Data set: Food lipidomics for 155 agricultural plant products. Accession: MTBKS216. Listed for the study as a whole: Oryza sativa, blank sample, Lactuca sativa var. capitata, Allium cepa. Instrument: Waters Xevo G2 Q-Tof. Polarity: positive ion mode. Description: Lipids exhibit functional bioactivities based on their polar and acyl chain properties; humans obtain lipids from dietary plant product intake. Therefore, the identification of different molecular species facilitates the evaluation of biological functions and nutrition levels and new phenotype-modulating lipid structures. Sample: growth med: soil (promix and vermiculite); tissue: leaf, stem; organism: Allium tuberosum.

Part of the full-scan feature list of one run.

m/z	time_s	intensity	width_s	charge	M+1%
753.466	88	3.5e2	4	-	-
261.222	89	4.6e2	4	-	-
538.318	89	4.0e2	6	-	-
832.610	89	1.2e3	3	-	-
263.236	89	5.5e2	6	-	-
603.429	89	2.5e2	5	-	-
317.291	90	1.3e3	6	-	-
537.305	90	1.0e3	6	-	-
553.290	90	3.1e2	3	-	-
383.247	90	2.7e2	5	-	-
515.316	90	2.5e2	3	-	-
354.252	91	6.9e2	4	-	-
870.520	91	3.3e2	4	-	-
859.496	91	6.1e2	4	-	-
855.531	91	4.5e2	5	-	-
619.423	91	3.3e2	4	-	-
852.508	91	3.0e2	4	-	-
1008.316	91	2.8e2	5	-	-
905.551	91	2.7e2	3	-	-
171.154	92	3.1e2	3	-	-
139.045	92	2.9e2	3	-	-
169.087	92	2.7e2	4	-	-
521.336	93	1.6e3	2	-	-
144.980	93	5.9e2	3	-	-
855.516	93	5.8e2	1	-	-
859.475	93	3.4e2	3	-	-
389.110	93	2.8e2	4	-	-
854.526	93	1.0e3	8	-	-
197.006	93	3.1e2	4	-	-
298.077	93	2.7e2	2	-	-
149.022	93	4.8e2	3	-	-
854.545	93	6.2e2	2	-	-
170.127	93	5.1e2	2	-	-
129.100	93	3.1e2	1	-	-
522.366	93	2.6e2	2	-	-
585.430	94	3.5e2	3	-	-
532.348	94	4.8e2	4	-	-
903.516	94	2.8e2	4	-	-
297.082	94	5.0e2	4	-	-
146.979	94	2.9e2	13	-	-
223.065	94	2.6e2	2	-	-
618.430	94	5.2e2	3	-	-
600.417	94	2.9e2	3	-	-
171.149	95	5.9e2	5	-	-
599.426	95	2.8e2	3	-	-
301.216	95	3.7e2	3	-	-
313.271	96	5.2e2	5	-	-
147.925	96	4.8e2	2	-	-
479.307	97	4.2e2	4	-	-
902.508	97	3.9e2	5	-	-
857.481	97	3.7e2	4	-	-
617.420	97	3.4e2	4	-	-
338.268	97	3.9e2	2	-	-
601.425	97	1.3e3	12	-	-
618.404	97	3.6e2	2	-	-
155.977	97	2.8e2	2	-	-
273.097	97	6.8e2	3	-	-
337.268	97	5.4e2	3	-	-
129.103	97	3.5e2	1	-	-
600.404	97	3.2e2	3	-	-
338.277	97	2.5e2	2	-	-
273.090	98	7.5e2	3	-	-
284.330	98	5.3e2	2	-	-
857.457	98	4.6e2	3	-	-
328.283	98	2.8e2	2	-	-
852.507	98	9.7e2	4	-	-
217.039	98	2.7e2	4	-	-
404.240	98	7.1e2	2	-	-
602.424	98	5.4e2	2	1	36
602.412	99	3.5e2	2	-	-
853.520	99	4.9e2	3	-	-
361.222	99	4.5e2	2	-	-
147.935	100	5.7e2	2	-	-
342.303	100	1.3e3	2	-	-
149.025	100	5.2e2	2	-	-
758.471	100	2.9e2	4	-	-
776.483	100	2.5e2	3	-	-
207.156	100	5.9e2	2	-	-
902.493	100	3.0e2	5	-	-
342.299	100	1.5e3	2	1	27
404.226	100	3.9e2	2	-	-
188.957	101	7.3e2	13	-	-
316.280	101	4.7e2	3	-	-
522.349	101	4.0e2	2	-	-
619.435	101	4.8e2	1	-	-
199.171	101	3.8e2	3	-	-
856.536	101	4.9e2	1	-	-
758.450	101	4.5e2	2	-	-
410.275	101	3.7e2	3	-	-
181.123	101	3.5e2	3	-	-
853.513	101	3.3e2	2	-	-
409.267	102	1.4e3	2	-	-
304.302	102	3.0e2	2	-	-
854.517	102	7.5e2	3	-	-
584.395	102	4.0e2	2	-	-
326.385	102	4.2e2	1	-	-
852.475	102	2.9e2	2	-	-
585.425	102	4.9e2	3	-	-
756.450	102	3.0e2	4	-	-
391.289	102	2.6e2	1	-	-
326.373	103	4.7e2	2	-	-
303.310	103	4.0e2	2	-	-
300.288	103	3.3e2	3	-	-
144.977	103	2.9e2	3	-	-
618.425	103	1.5e3	5	1	60
409.272	103	1.1e3	4	-	-
633.406	103	2.7e2	2	-	-
301.218	103	2.6e2	2	-	-
147.932	104	9.3e2	7	-	-
583.409	104	1.5e3	6	-	-
326.378	104	9.3e2	1	-	-
848.485	104	7.4e2	2	-	-
617.411	104	3.9e2	2	-	-
616.396	104	3.6e2	2	-	-
139.051	104	2.6e2	1	-	-
690.513	104	2.5e2	3	-	-
170.128	104	7.1e2	6	-	-
149.932	105	9.8e2	16	-	-
845.507	105	6.4e2	3	1	31
129.103	105	5.2e2	2	-	-
844.487	105	3.3e2	4	-	-
149.930	105	7.7e2	3	-	-
855.500	105	3.5e2	2	-	-
787.494	105	2.5e2	2	-	-
274.159	105	1.2e3	2	-	-
839.524	105	5.6e2	5	-	-
335.244	105	3.3e2	2	-	-
836.526	105	3.1e2	3	-	-
367.261	105	8.3e2	4	-	-
840.541	105	5.5e2	3	-	-
619.409	105	4.6e2	3	-	-
600.456	105	3.2e2	3	-	-
856.554	106	2.6e2	4	-	-
318.295	106	1.4e3	4	-	-
617.426	106	3.9e2	2	-	-
604.424	106	3.3e2	3	-	-
171.148	106	3.2e2	3	-	-
556.434	106	2.8e2	2	-	-
534.373	106	2.6e2	4	-	-
332.317	106	2.6e2	4	-	-
518.335	106	1.3e3	4	-	-
843.489	106	9.4e2	2	-	-
853.448	106	5.0e2	4	-	-
174.127	106	3.0e2	4	-	-
705.422	106	2.6e2	3	-	-
349.252	107	6.0e2	3	-	-
144.983	107	5.6e2	9	-	-
534.364	107	4.1e2	3	-	-
512.419	107	4.0e2	5	-	-
714.508	107	2.8e2	3	-	-
518.346	107	9.1e2	4	-	-
547.349	107	9.0e2	3	-	-
855.530	107	3.2e2	4	-	-
849.495	107	2.5e2	5	-	-
620.423	108	6.4e2	5	-	-
634.426	108	5.6e2	3	-	-
355.280	108	5.1e2	3	-	-
574.353	108	5.0e2	3	-	-
758.440	108	3.0e2	3	-	-
519.340	108	3.0e2	2	-	-
199.170	108	2.6e2	3	-	-
603.400	108	5.6e2	4	-	-
1008.321	108	4.8e2	5	-	-
845.520	108	2.9e2	4	-	-
744.487	109	5.3e2	4	-	-
532.352	109	4.2e2	4	1	22
763.388	109	4.1e2	3	-	-
355.285	109	3.4e2	4	-	-
118.088	109	3.8e2	6	-	-
804.505	109	2.5e2	4	-	-
1008.831	109	4.6e2	2	-	-
398.286	109	3.1e2	3	-	-
1008.554	109	9.2e2	2	-	-
585.421	109	5.9e2	1	-	-
854.500	109	4.1e2	2	-	-
788.480	109	3.2e2	5	-	-
853.518	109	3.1e2	2	-	-
1344.069	109	2.8e2	2	3	178
1008.299	110	6.1e2	2	1	57
1009.052	110	4.7e2	3	-	-
144.979	110	2.7e2	1	-	-
545.376	110	1.1e3	2	-	-
752.404	110	5.0e2	2	-	-
229.236	110	3.7e2	2	-	-
761.397	110	2.6e2	2	-	-
852.513	110	9.4e2	3	-	-
561.371	110	4.8e2	3	-	-
546.388	110	3.9e2	3	-	-
758.478	110	3.4e2	2	-	-
146.982	110	2.9e2	8	-	-
1345.419	110	2.6e2	1	-	-
297.088	110	2.5e2	2	-	-
1344.756	110	2.8e2	5	-	-
190.958	111	9.0e2	13	-	-
1009.072	111	5.2e2	1	-	-
853.496	111	4.8e2	2	-	-
297.081	111	3.3e2	2	-	-
758.445	111	3.2e2	1	-	-
118.085	111	3.2e2	4	-	-
599.403	111	3.0e2	2	-	-
